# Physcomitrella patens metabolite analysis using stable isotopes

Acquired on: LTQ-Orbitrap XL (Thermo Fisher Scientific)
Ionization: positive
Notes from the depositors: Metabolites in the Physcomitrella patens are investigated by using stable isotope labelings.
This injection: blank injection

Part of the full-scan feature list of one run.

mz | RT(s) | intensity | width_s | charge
816.656 | 3200 | 7.5e3 | 74 | -
582.208 | 3200 | 7.3e3 | 21 | 1
224.063 | 3200 | 6.6e3 | 15 | -
503.108 | 3200 | 5.1e3 | 15 | -
299.079 | 3200 | 3.7e3 | 15 | -
693.456 | 3200 | 3.3e3 | 68 | -
588.365 | 3200 | 2.8e3 | 55 | -
509.280 | 3203 | 7.0e3 | 55 | 1
628.500 | 3206 | 1.3e4 | 65 | 1
633.455 | 3209 | 8.2e3 | 34 | -
727.489 | 3209 | 2.8e3 | 46 | -
584.473 | 3218 | 1.8e4 | 71 | -
589.429 | 3218 | 1.4e4 | 25 | 1
696.476 | 3218 | 1.4e4 | 25 | 1
545.403 | 3218 | 1.3e4 | 22 | 1
716.553 | 3218 | 7.8e3 | 43 | -
726.486 | 3218 | 6.3e3 | 37 | -
559.418 | 3218 | 6.0e3 | 40 | -
682.460 | 3218 | 5.7e3 | 28 | 1
677.482 | 3218 | 5.6e3 | 40 | -
605.403 | 3218 | 5.4e3 | 53 | -
721.508 | 3218 | 4.5e3 | 37 | -
744.584 | 3218 | 4.4e3 | 92 | -
561.377 | 3218 | 4.3e3 | 19 | -
1164.342 | 3218 | 4.0e3 | 214 | -
712.470 | 3218 | 3.6e3 | 25 | -
710.493 | 3218 | 3.5e3 | 31 | -
749.540 | 3218 | 3.4e3 | 22 | -
1054.793 | 3218 | 2.9e3 | 149 | -
547.361 | 3218 | 2.7e3 | 49 | -
554.463 | 3224 | 8.9e3 | 55 | 1
672.526 | 3234 | 8.6e3 | 77 | 1
920.049 | 3234 | 8.3e3 | 89 | -
917.571 | 3243 | 2.0e4 | 87 | 2
920.551 | 3243 | 7.1e3 | 89 | 2
452.395 | 3246 | 1.7e4 | 68 | 1
501.376 | 3246 | 1.1e4 | 34 | 1
515.392 | 3246 | 3.4e3 | 50 | -
457.350 | 3250 | 1.3e4 | 19 | 1
408.369 | 3250 | 1.3e4 | 74 | 1
466.411 | 3250 | 5.9e3 | 65 | -
700.557 | 3250 | 5.6e3 | 86 | 1
705.513 | 3250 | 3.4e3 | 44 | -
413.324 | 3253 | 4.8e3 | 71 | -
585.477 | 3253 | 4.8e3 | 65 | -
422.385 | 3256 | 6.7e3 | 77 | -
352.321 | 3265 | 3.7e3 | 31 | -
923.028 | 3268 | 4.1e3 | 92 | -
1313.379 | 3268 | 3.6e3 | 208 | -
540.447 | 3271 | 1.9e4 | 71 | 1
536.166 | 3271 | 1.0e4 | 52 | -
1248.378 | 3271 | 6.3e3 | 151 | -
364.343 | 3271 | 6.0e3 | 80 | -
894.493 | 3271 | 5.3e3 | 68 | -
378.358 | 3271 | 5.0e3 | 74 | -
369.298 | 3271 | 4.6e3 | 77 | -
1008.309 | 3271 | 4.3e3 | 150 | 1
709.525 | 3271 | 4.0e3 | 108 | -
830.672 | 3271 | 3.9e3 | 77 | -
1007.308 | 3271 | 3.8e3 | 208 | -
557.095 | 3271 | 3.5e3 | 46 | -
661.487 | 3271 | 3.2e3 | 52 | -
452.286 | 3271 | 2.9e3 | 102 | -
953.303 | 3274 | 2.5e4 | 326 | 1
1309.382 | 3274 | 1.5e4 | 211 | -
882.475 | 3274 | 1.4e4 | 217 | -
846.312 | 3274 | 1.1e4 | 211 | 1
1311.380 | 3274 | 9.5e3 | 217 | -
716.568 | 3274 | 8.3e3 | 187 | 1
1249.379 | 3274 | 8.1e3 | 208 | 1
656.531 | 3274 | 7.7e3 | 58 | 1
510.437 | 3274 | 6.6e3 | 71 | 1
1249.780 | 3274 | 4.7e3 | 49 | -
1124.683 | 3274 | 3.3e3 | 15 | -
632.438 | 3274 | 3.0e3 | 21 | -
884.475 | 3274 | 2.7e3 | 220 | -
496.421 | 3277 | 2.0e4 | 68 | 1
956.298 | 3277 | 4.1e3 | 325 | -
517.351 | 3277 | 3.0e3 | 24 | -
890.818 | 3280 | 1.1e4 | 239 | -
1297.365 | 3280 | 9.5e3 | 178 | -
537.165 | 3280 | 4.0e3 | 40 | -
1143.388 | 3280 | 3.8e3 | 27 | 1
732.440 | 3280 | 3.3e3 | 211 | -
686.557 | 3280 | 3.1e3 | 133 | -
1065.638 | 3280 | 2.9e3 | 168 | -
283.175 | 3280 | 2.9e3 | 83 | -
538.163 | 3280 | 2.9e3 | 52 | -
197.738 | 3280 | 2.7e3 | 18 | -
831.676 | 3280 | 2.7e3 | 83 | -
778.230 | 3295 | 8.3e3 | 169 | 1
955.498 | 3311 | 6.0e3 | 214 | -
800.626 | 3311 | 5.3e3 | 71 | 1
705.211 | 3311 | 2.9e3 | 143 | -
805.582 | 3311 | 2.9e3 | 46 | -
412.255 | 3311 | 2.9e3 | 113 | -
354.337 | 3317 | 3.9e3 | 25 | -
1090.323 | 3317 | 3.8e3 | 104 | -
566.552 | 3317 | 3.5e3 | 18 | -
952.302 | 3320 | 3.3e4 | 328 | -
